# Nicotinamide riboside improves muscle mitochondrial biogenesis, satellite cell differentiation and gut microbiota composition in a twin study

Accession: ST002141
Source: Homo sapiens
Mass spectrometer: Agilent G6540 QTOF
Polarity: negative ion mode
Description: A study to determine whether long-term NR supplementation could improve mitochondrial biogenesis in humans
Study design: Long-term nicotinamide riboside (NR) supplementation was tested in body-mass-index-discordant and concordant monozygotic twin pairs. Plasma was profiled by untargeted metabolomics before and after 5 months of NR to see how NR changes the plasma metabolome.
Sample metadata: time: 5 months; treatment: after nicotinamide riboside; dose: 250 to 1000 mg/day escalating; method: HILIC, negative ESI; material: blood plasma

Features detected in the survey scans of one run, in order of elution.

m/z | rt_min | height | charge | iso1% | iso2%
997.010 | 0.45 | 9.2e2 | - | - | -
647.000 | 0.46 | 1.5e3 | - | - | -
823.001 | 0.46 | 1.5e3 | - | - | -
715.006 | 0.46 | 1.4e3 | - | - | -
288.995 | 0.46 | 1.4e3 | - | - | -
208.986 | 0.46 | 1.4e3 | - | - | -
771.004 | 0.46 | 1.4e3 | - | - | -
777.015 | 0.46 | 1.3e3 | - | - | -
795.005 | 0.46 | 1.3e3 | - | - | -
785.004 | 0.46 | 1.3e3 | - | - | -
845.000 | 0.46 | 1.2e3 | - | - | -
835.006 | 0.46 | 1.2e3 | - | - | -
829.009 | 0.46 | 1.2e3 | - | - | -
781.001 | 0.46 | 1.2e3 | - | - | -
895.005 | 0.46 | 1.2e3 | - | - | -
851.003 | 0.46 | 1.2e3 | - | - | -
875.006 | 0.46 | 1.1e3 | - | - | -
310.995 | 0.46 | 1.1e3 | - | - | -
923.010 | 0.46 | 1.0e3 | - | - | -
979.014 | 0.46 | 1.0e3 | - | - | -
1025.015 | 0.46 | 1.0e3 | - | - | -
909.008 | 0.46 | 9.9e2 | - | - | -
995.002 | 0.46 | 9.7e2 | - | - | -
947.009 | 0.46 | 9.5e2 | - | - | -
236.988 | 0.47 | 1.4e3 | - | - | -
811.002 | 0.47 | 1.4e3 | - | - | -
741.007 | 0.47 | 1.4e3 | - | - | -
625.004 | 0.47 | 1.4e3 | - | - | -
777.004 | 0.47 | 1.3e3 | - | - | -
717.004 | 0.47 | 1.3e3 | - | - | -
883.005 | 0.47 | 1.3e3 | - | - | -
242.990 | 0.47 | 1.3e3 | - | - | -
944.992 | 0.47 | 1.3e3 | - | - | -
859.009 | 0.47 | 1.2e3 | - | - | -
931.008 | 0.47 | 1.2e3 | - | - | -
799.005 | 0.47 | 1.2e3 | - | - | -
915.008 | 0.47 | 1.2e3 | - | - | -
857.005 | 0.47 | 1.2e3 | - | - | -
873.015 | 0.47 | 1.2e3 | - | - | -
849.008 | 0.47 | 1.1e3 | - | - | -
939.005 | 0.47 | 1.1e3 | - | - | -
841.008 | 0.47 | 1.1e3 | - | - | -
1001.017 | 0.47 | 1.1e3 | - | - | -
1051.015 | 0.47 | 1.0e3 | - | - | -
955.008 | 0.47 | 1.0e3 | - | - | -
272.993 | 0.48 | 1.5e3 | - | - | -
661.001 | 0.48 | 1.5e3 | - | - | -
853.005 | 0.48 | 1.4e3 | - | - | -
740.999 | 0.48 | 1.4e3 | - | - | -
937.006 | 0.48 | 1.4e3 | - | - | -
625.001 | 0.48 | 1.4e3 | - | - | -
819.005 | 0.48 | 1.4e3 | - | - | -
725.002 | 0.48 | 1.4e3 | - | - | -
837.008 | 0.48 | 1.3e3 | - | - | -
328.997 | 0.48 | 1.2e3 | - | - | -
809.008 | 0.48 | 1.2e3 | - | - | -
865.006 | 0.48 | 1.2e3 | - | - | -
885.008 | 0.48 | 1.2e3 | - | - | -
861.008 | 0.48 | 1.2e3 | - | - | -
935.009 | 0.48 | 1.1e3 | - | - | -
961.009 | 0.48 | 1.1e3 | - | - | -
953.008 | 0.48 | 9.7e2 | - | - | -
919.002 | 0.48 | 9.4e2 | - | - | -
983.011 | 0.48 | 9.2e2 | - | - | -
665.003 | 0.49 | 1.5e3 | - | - | -
975.012 | 0.49 | 1.1e3 | - | - | -
1008.996 | 0.49 | 1.1e3 | - | - | -
905.007 | 0.49 | 1.0e3 | - | - | -
733.005 | 0.50 | 1.5e3 | - | - | -
721.003 | 0.50 | 1.3e3 | - | - | -
879.003 | 0.50 | 1.1e3 | - | - | -
775.002 | 0.53 | 1.1e3 | - | - | -
991.007 | 0.53 | 9.9e2 | - | - | -
921.005 | 0.53 | 9.7e2 | - | - | -
414.993 | 0.55 | 1.3e3 | - | - | -
891.006 | 0.56 | 1.2e3 | - | - | -
797.008 | 0.57 | 1.2e3 | - | - | -
883.008 | 0.58 | 1.0e3 | - | - | -
286.986 | 0.58 | 1.0e3 | - | - | -
828.999 | 0.59 | 1.1e3 | - | - | -
1049.019 | 0.59 | 9.4e2 | - | - | -
462.994 | 0.60 | 1.4e3 | - | - | -
629.000 | 0.60 | 1.3e3 | - | - | -
384.988 | 0.60 | 1.1e3 | - | - | -
602.997 | 0.63 | 1.4e3 | - | - | -
879.008 | 0.63 | 1.2e3 | - | - | -
699.008 | 0.63 | 1.2e3 | - | - | -
714.996 | 0.63 | 1.1e3 | - | - | -
618.993 | 0.64 | 1.4e3 | - | - | -
721.001 | 0.64 | 1.2e3 | - | - | -
1035.013 | 0.64 | 1.1e3 | - | - | -
705.004 | 0.65 | 1.3e3 | - | - | -
642.996 | 0.65 | 1.2e3 | - | - | -
242.991 | 0.65 | 1.2e3 | - | - | -
857.004 | 0.65 | 1.1e3 | - | - | -
794.996 | 0.65 | 9.6e2 | - | - | -
633.000 | 0.66 | 1.5e3 | - | - | -
252.988 | 0.66 | 1.5e3 | - | - | -
510.999 | 0.66 | 1.5e3 | - | - | -
292.987 | 0.66 | 1.4e3 | - | - | -
729.004 | 0.66 | 1.4e3 | - | - | -
312.992 | 0.66 | 1.3e3 | - | - | -
843.005 | 0.66 | 9.7e2 | - | - | -
476.995 | 0.67 | 1.5e3 | - | - | -
735.002 | 0.67 | 1.4e3 | - | - | -
278.990 | 0.67 | 1.3e3 | - | - | -
611.005 | 0.67 | 1.3e3 | - | - | -
588.998 | 0.67 | 1.3e3 | - | - | -
254.992 | 0.67 | 1.2e3 | - | - | -
282.998 | 0.67 | 1.2e3 | - | - | -
757.011 | 0.67 | 1.1e3 | - | - | -
293.176 | 0.67 | 1.0e3 | - | - | -
793.009 | 0.67 | 9.3e2 | - | - | -
248.997 | 0.68 | 1.3e3 | - | - | -
752.998 | 0.68 | 1.2e3 | - | - | -
328.999 | 0.68 | 1.2e3 | - | - | -
855.012 | 0.68 | 1.1e3 | - | - | -
250.993 | 0.68 | 1.1e3 | - | - | -
807.013 | 0.68 | 9.4e2 | - | - | -
224.995 | 0.68 | 9.3e2 | - | - | -
639.002 | 0.69 | 1.2e3 | - | - | -
827.007 | 0.69 | 1.2e3 | - | - | -
742.538 | 0.69 | 1.2e3 | - | - | -
727.009 | 0.69 | 1.1e3 | - | - | -
238.996 | 0.69 | 1.0e3 | - | - | -
652.999 | 0.70 | 1.4e3 | - | - | -
302.991 | 0.70 | 1.4e3 | - | - | -
442.997 | 0.70 | 1.3e3 | - | - | -
672.999 | 0.70 | 1.3e3 | - | - | -
829.009 | 0.70 | 9.9e2 | - | - | -
899.004 | 0.70 | 9.4e2 | - | - | -
775.004 | 0.70 | 9.2e2 | - | - | -
510.996 | 0.71 | 1.3e3 | - | - | -
795.004 | 0.71 | 1.2e3 | - | - | -
792.531 | 0.71 | 1.2e3 | - | - | -
769.005 | 0.71 | 1.1e3 | - | - | -
843.010 | 0.71 | 9.9e2 | - | - | -
963.006 | 0.71 | 9.4e2 | - | - | -
619.007 | 0.73 | 1.3e3 | - | - | -
670.998 | 0.73 | 1.2e3 | - | - | -
764.521 | 0.73 | 1.0e3 | - | - | -
819.000 | 0.73 | 1.0e3 | - | - | -
178.880 | 0.74 | 1.3e3 | - | - | -
364.991 | 0.74 | 1.2e3 | - | - | -
891.000 | 0.74 | 9.6e2 | - | - | -
256.987 | 0.75 | 1.5e3 | - | - | -
667.005 | 0.75 | 1.2e3 | - | - | -
841.009 | 0.75 | 9.6e2 | - | - | -
394.987 | 0.76 | 1.5e3 | - | - | -
870.548 | 0.76 | 1.4e3 | - | - | -
494.991 | 0.76 | 1.3e3 | - | - | -
709.003 | 0.76 | 1.3e3 | - | - | -
757.004 | 0.76 | 1.1e3 | - | - | -
180.878 | 0.76 | 1.1e3 | - | - | -
889.006 | 0.76 | 1.1e3 | - | - | -
645.007 | 0.77 | 1.3e3 | - | - | -
488.999 | 0.77 | 1.3e3 | - | - | -
290.998 | 0.77 | 1.2e3 | - | - | -
783.008 | 0.77 | 1.1e3 | - | - | -
410.990 | 0.77 | 1.1e3 | - | - | -
780.998 | 0.77 | 9.6e2 | - | - | -
338.992 | 0.78 | 1.2e3 | - | - | -
282.997 | 0.78 | 9.8e2 | - | - | -
741.012 | 0.78 | 9.5e2 | 1 | 61 | -
738.997 | 0.78 | 9.4e2 | - | - | -
480.994 | 0.79 | 1.4e3 | - | - | -
350.996 | 0.79 | 1.3e3 | - | - | -
823.006 | 0.79 | 1.3e3 | - | - | -
863.005 | 0.79 | 1.0e3 | - | - | -
289.002 | 0.79 | 9.8e2 | - | - | -
414.996 | 0.80 | 1.5e3 | - | - | -
643.001 | 0.80 | 1.4e3 | - | - | -
611.004 | 0.80 | 1.1e3 | - | - | -
671.002 | 0.81 | 1.2e3 | - | - | -
252.989 | 0.81 | 9.7e2 | - | - | -
398.995 | 0.82 | 1.4e3 | - | - | -
845.000 | 0.82 | 9.9e2 | - | - | -
717.001 | 0.83 | 1.3e3 | - | - | -
704.996 | 0.83 | 1.0e3 | - | - | -
725.003 | 0.84 | 1.3e3 | - | - | -
354.997 | 0.85 | 1.1e3 | - | - | -
176.999 | 0.86 | 9.1e2 | - | - | -
656.996 | 0.87 | 1.2e3 | - | - | -
532.994 | 0.88 | 1.2e3 | - | - | -
438.991 | 0.88 | 1.2e3 | - | - | -
705.003 | 0.88 | 9.3e2 | - | - | -
670.998 | 0.89 | 9.8e2 | - | - | -
288.994 | 0.90 | 1.3e3 | - | - | -
685.007 | 0.90 | 1.1e3 | - | - | -
811.008 | 0.90 | 1.1e3 | - | - | -
869.011 | 0.90 | 1.0e3 | - | - | -
336.995 | 0.91 | 1.4e3 | - | - | -
513.000 | 0.91 | 1.3e3 | - | - | -
284.993 | 0.91 | 1.2e3 | - | - | -
550.992 | 0.91 | 1.0e3 | - | - | -
310.994 | 0.91 | 9.4e2 | - | - | -
771.005 | 0.92 | 9.7e2 | - | - | -
629.005 | 0.93 | 1.3e3 | - | - | -
421.000 | 0.93 | 1.2e3 | - | - | -
849.007 | 0.93 | 1.0e3 | - | - | -
246.983 | 0.95 | 1.0e3 | - | - | -
773.580 | 0.95 | 9.8e2 | - | - | -
815.552 | 0.96 | 1.2e3 | - | - | -
584.999 | 0.96 | 1.1e3 | - | - | -
324.995 | 0.97 | 1.3e3 | - | - | -
621.003 | 0.98 | 1.2e3 | - | - | -
921.020 | 0.99 | 1.1e3 | - | - | -
360.990 | 0.99 | 9.9e2 | - | - | -
348.994 | 0.99 | 9.3e2 | - | - | -
780.994 | 0.99 | 9.3e2 | - | - | -
897.008 | 0.99 | 9.3e2 | - | - | -
398.997 | 1.01 | 1.4e3 | - | - | -
737.531 | 1.01 | 1.3e3 | - | - | -
657.005 | 1.02 | 1.4e3 | - | - | -
518.995 | 1.02 | 1.3e3 | - | - | -
572.995 | 1.02 | 1.3e3 | - | - | -
669.001 | 1.02 | 1.2e3 | - | - | -
208.984 | 1.02 | 9.5e2 | - | - | -
645.008 | 1.03 | 1.5e3 | - | - | -
510.997 | 1.03 | 1.5e3 | - | - | -
212.990 | 1.03 | 1.5e3 | - | - | -
512.998 | 1.03 | 1.5e3 | - | - | -
254.990 | 1.03 | 1.5e3 | - | - | -
689.001 | 1.03 | 1.4e3 | - | - | -
494.995 | 1.03 | 1.4e3 | - | - | -
529.002 | 1.03 | 1.4e3 | - | - | -
442.993 | 1.03 | 1.4e3 | - | - | -
570.996 | 1.03 | 1.4e3 | - | - | -
777.007 | 1.03 | 1.3e3 | - | - | -
364.994 | 1.03 | 1.3e3 | - | - | -
611.004 | 1.03 | 1.3e3 | - | - | -
562.999 | 1.03 | 1.3e3 | - | - | -
726.999 | 1.03 | 1.3e3 | - | - | -
773.001 | 1.03 | 1.2e3 | - | - | -
691.002 | 1.03 | 1.2e3 | - | - | -
983.001 | 1.03 | 1.1e3 | - | - | -
741.002 | 1.03 | 1.1e3 | - | - | -
735.004 | 1.03 | 1.1e3 | - | - | -
761.001 | 1.03 | 1.1e3 | - | - | -
827.003 | 1.03 | 1.1e3 | - | - | -
765.004 | 1.03 | 1.0e3 | - | - | -
260.998 | 1.03 | 1.0e3 | - | - | -
841.002 | 1.03 | 1.0e3 | - | - | -
717.519 | 1.03 | 1.0e3 | - | - | -
789.010 | 1.03 | 1.0e3 | - | - | -
895.001 | 1.03 | 1.0e3 | - | - | -
833.005 | 1.03 | 9.8e2 | - | - | -
209.003 | 1.03 | 9.8e2 | - | - | -
883.011 | 1.03 | 9.7e2 | - | - | -
190.995 | 1.03 | 9.7e2 | - | - | -
899.006 | 1.03 | 9.7e2 | - | - | -
881.013 | 1.03 | 9.2e2 | - | - | -
508.993 | 1.04 | 1.5e3 | - | - | -
659.004 | 1.04 | 1.5e3 | - | - | -
699.000 | 1.04 | 1.5e3 | - | - | -
274.992 | 1.04 | 1.5e3 | - | - | -
579.000 | 1.04 | 1.5e3 | - | - | -
679.004 | 1.04 | 1.5e3 | - | - | -
542.998 | 1.04 | 1.4e3 | - | - | -
592.998 | 1.04 | 1.4e3 | - | - | -
496.999 | 1.04 | 1.4e3 | - | - | -
681.002 | 1.04 | 1.4e3 | - | - | -
180.990 | 1.04 | 1.4e3 | - | - | -
252.992 | 1.04 | 1.4e3 | - | - | -
605.000 | 1.04 | 1.4e3 | - | - | -
751.005 | 1.04 | 1.4e3 | - | - | -
706.998 | 1.04 | 1.4e3 | - | - | -
558.999 | 1.04 | 1.4e3 | - | - | -
666.999 | 1.04 | 1.3e3 | - | - | -
739.004 | 1.04 | 1.3e3 | - | - | -
590.994 | 1.04 | 1.3e3 | - | - | -
240.993 | 1.04 | 1.3e3 | - | - | -
759.003 | 1.04 | 1.3e3 | - | - | -
224.996 | 1.04 | 1.3e3 | - | - | -
705.005 | 1.04 | 1.3e3 | - | - | -
693.000 | 1.04 | 1.3e3 | - | - | -
755.002 | 1.04 | 1.2e3 | - | - | -
673.000 | 1.04 | 1.2e3 | - | - | -
831.008 | 1.04 | 1.2e3 | - | - | -
753.002 | 1.04 | 1.2e3 | - | - | -
683.000 | 1.04 | 1.1e3 | - | - | -
877.003 | 1.04 | 1.1e3 | - | - | -
839.005 | 1.04 | 1.1e3 | - | - | -
815.002 | 1.04 | 1.1e3 | - | - | -
725.004 | 1.04 | 1.1e3 | - | - | -
714.999 | 1.04 | 1.1e3 | - | - | -
236.994 | 1.04 | 1.1e3 | - | - | -
781.003 | 1.04 | 1.1e3 | - | - | -
204.992 | 1.04 | 1.1e3 | - | - | -
813.013 | 1.04 | 1.1e3 | - | - | -
893.005 | 1.04 | 1.0e3 | - | - | -
855.003 | 1.04 | 1.0e3 | - | - | -
132.868 | 1.04 | 1.0e3 | - | - | -
809.002 | 1.04 | 9.9e2 | - | - | -
94.995 | 1.04 | 9.7e2 | - | - | -
1035.009 | 1.04 | 9.7e2 | - | - | -
845.000 | 1.04 | 9.3e2 | - | - | -
380.997 | 1.05 | 1.5e3 | - | - | -
619.002 | 1.05 | 1.5e3 | - | - | -
528.996 | 1.05 | 1.5e3 | - | - | -
399.001 | 1.05 | 1.5e3 | - | - | -
242.990 | 1.05 | 1.4e3 | - | - | -
392.990 | 1.05 | 1.4e3 | - | - | -
360.994 | 1.05 | 1.4e3 | - | - | -
426.989 | 1.05 | 1.4e3 | - | - | -
342.992 | 1.05 | 1.4e3 | - | - | -
378.994 | 1.05 | 1.4e3 | - | - | -
711.006 | 1.05 | 1.4e3 | - | - | -
332.998 | 1.05 | 1.3e3 | - | - | -
270.986 | 1.05 | 1.3e3 | - | - | -
280.987 | 1.05 | 1.3e3 | - | - | -
723.002 | 1.05 | 1.3e3 | - | - | -
651.003 | 1.05 | 1.2e3 | - | - | -
346.998 | 1.05 | 1.2e3 | - | - | -
320.995 | 1.05 | 1.2e3 | - | - | -
556.998 | 1.05 | 1.2e3 | - | - | -
328.999 | 1.05 | 1.1e3 | - | - | -
813.003 | 1.05 | 1.1e3 | - | - | -
775.011 | 1.05 | 9.8e2 | - | - | -
310.992 | 1.05 | 9.5e2 | - | - | -
596.999 | 1.06 | 1.4e3 | - | - | -
460.999 | 1.06 | 1.3e3 | - | - | -
617.000 | 1.06 | 1.3e3 | - | - | -
690.999 | 1.06 | 1.3e3 | - | - | -
609.001 | 1.06 | 1.2e3 | - | - | -
687.006 | 1.06 | 1.2e3 | - | - | -
414.998 | 1.06 | 1.1e3 | - | - | -
929.002 | 1.06 | 1.0e3 | - | - | -
789.004 | 1.06 | 1.0e3 | - | - | -
713.005 | 1.08 | 1.2e3 | - | - | -
610.998 | 1.08 | 1.1e3 | - | - | -
236.979 | 1.08 | 1.1e3 | - | - | -
282.991 | 1.08 | 9.3e2 | - | - | -
481.001 | 1.09 | 1.5e3 | - | - | -
859.011 | 1.09 | 1.2e3 | - | - | -
278.989 | 1.09 | 9.2e2 | - | - | -
462.993 | 1.10 | 1.1e3 | - | - | -
710.998 | 1.10 | 9.9e2 | - | - | -
774.999 | 1.11 | 9.3e2 | - | - | -
330.996 | 1.11 | 9.3e2 | - | - | -
675.003 | 1.12 | 1.3e3 | - | - | -
527.003 | 1.12 | 1.2e3 | - | - | -
332.994 | 1.12 | 1.1e3 | - | - | -
686.999 | 1.12 | 1.1e3 | - | - | -
588.330 | 1.14 | 1.4e3 | - | - | -
348.993 | 1.14 | 1.0e3 | - | - | -
442.996 | 1.14 | 1.0e3 | - | - | -
476.989 | 1.14 | 9.4e2 | - | - | -
558.330 | 1.15 | 9.4e2 | - | - | -
636.346 | 1.16 | 1.2e3 | - | - | -
715.005 | 1.16 | 1.1e3 | - | - | -
506.997 | 1.16 | 1.1e3 | - | - | -
284.999 | 1.16 | 9.6e2 | - | - | -
691.006 | 1.16 | 9.3e2 | - | - | -
634.332 | 1.17 | 1.4e3 | - | - | -
428.991 | 1.17 | 1.3e3 | - | - | -
620.996 | 1.17 | 1.1e3 | - | - | -
694.995 | 1.17 | 1.1e3 | - | - | -
869.003 | 1.17 | 9.8e2 | - | - | -
847.008 | 1.17 | 9.6e2 | - | - | -
821.012 | 1.17 | 9.3e2 | - | - | -
346.992 | 1.18 | 1.1e3 | - | - | -
754.997 | 1.18 | 1.0e3 | - | - | -
354.999 | 1.18 | 9.8e2 | - | - | -
638.996 | 1.18 | 9.5e2 | - | - | -
510.252 | 1.19 | 1.2e3 | - | - | -
602.998 | 1.19 | 1.2e3 | - | - | -
669.007 | 1.19 | 1.1e3 | - | - | -
587.007 | 1.19 | 1.1e3 | - | - | -
556.307 | 1.19 | 9.8e2 | - | - | -
793.006 | 1.19 | 9.3e2 | - | - | -
519.000 | 1.20 | 1.2e3 | - | - | -
775.008 | 1.20 | 9.7e2 | - | - | -
615.001 | 1.21 | 1.2e3 | - | - | -
210.999 | 1.21 | 1.1e3 | - | - | -
526.996 | 1.21 | 1.0e3 | - | - | -
278.990 | 1.21 | 1.0e3 | - | - | -
476.991 | 1.22 | 9.7e2 | - | - | -
372.993 | 1.23 | 1.2e3 | - | - | -
714.996 | 1.23 | 1.2e3 | - | - | -
320.996 | 1.23 | 1.1e3 | - | - | -
745.005 | 1.23 | 1.0e3 | - | - | -
383.001 | 1.24 | 1.2e3 | - | - | -
640.995 | 1.24 | 9.5e2 | - | - | -
656.319 | 1.25 | 1.2e3 | - | - | -
622.992 | 1.25 | 1.1e3 | - | - | -
304.995 | 1.25 | 9.7e2 | - | - | -
336.992 | 1.26 | 1.3e3 | - | - | -
587.002 | 1.26 | 1.3e3 | - | - | -
688.999 | 1.26 | 1.1e3 | - | - | -
1111.689 | 1.26 | 9.3e2 | - | - | -
376.993 | 1.27 | 1.5e3 | - | - | -
1091.723 | 1.27 | 1.4e3 | 1 | 65 | -
819.003 | 1.27 | 9.8e2 | - | - | -
581.008 | 1.27 | 9.5e2 | - | - | -
226.996 | 1.28 | 1.4e3 | - | - | -
558.327 | 1.28 | 1.4e3 | - | - | -
531.001 | 1.28 | 1.1e3 | - | - | -
552.998 | 1.28 | 1.0e3 | - | - | -
571.004 | 1.29 | 1.2e3 | - | - | -
